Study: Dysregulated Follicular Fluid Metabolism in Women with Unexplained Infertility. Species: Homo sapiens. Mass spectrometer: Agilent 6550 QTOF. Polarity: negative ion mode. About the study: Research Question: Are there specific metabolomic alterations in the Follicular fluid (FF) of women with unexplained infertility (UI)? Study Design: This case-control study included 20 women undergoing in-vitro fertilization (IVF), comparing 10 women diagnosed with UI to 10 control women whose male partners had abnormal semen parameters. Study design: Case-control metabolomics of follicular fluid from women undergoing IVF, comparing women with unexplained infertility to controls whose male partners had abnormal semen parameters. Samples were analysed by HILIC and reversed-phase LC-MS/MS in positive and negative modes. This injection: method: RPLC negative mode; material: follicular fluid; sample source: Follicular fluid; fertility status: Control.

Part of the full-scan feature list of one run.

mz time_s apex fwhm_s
206.9874 868 2.7e3 62
925.0221 868 2.6e3 293
418.0703 868 1.6e3 143
326.0246 868 1.4e3 20
885.0208 870 2.7e3 288
895.0180 870 2.5e3 288
207.0037 870 2.2e3 62
897.0214 873 2.5e3 296
987.0252 877 2.2e3 302
156.8651 879 1.8e3 108
164.9957 880 2.8e3 282
629.5538 882 1.7e3 251
318.7399 882 1.4e3 38
848.6438 883 1.4e3 17
602.5246 888 2.7e3 259
899.0223 890 2.4e3 296
887.0203 890 2.4e3 294
185.0008 891 1.8e3 13
173.0011 891 1.7e3 195
381.2304 891 1.2e3 25
574.4937 894 2.8e3 260
889.0189 894 2.7e3 303
959.0231 894 2.2e3 293
971.0242 895 2.3e3 295
195.0034 895 1.6e3 18
913.0223 900 2.3e3 262
397.1550 900 1.3e3 86
863.0187 902 2.6e3 297
104.9944 904 1.4e3 30
239.0095 905 1.7e3 49
185.0002 905 1.6e3 114
546.8374 907 1.5e3 71
165.8354 907 1.4e3 44
208.8431 907 1.4e3 110
965.0242 911 2.1e3 210
174.9975 912 2.1e3 285
574.8071 912 1.1e3 33
260.7595 913 1.5e3 13
845.5653 913 1.1e3 24
128.0337 914 1.0e3 17
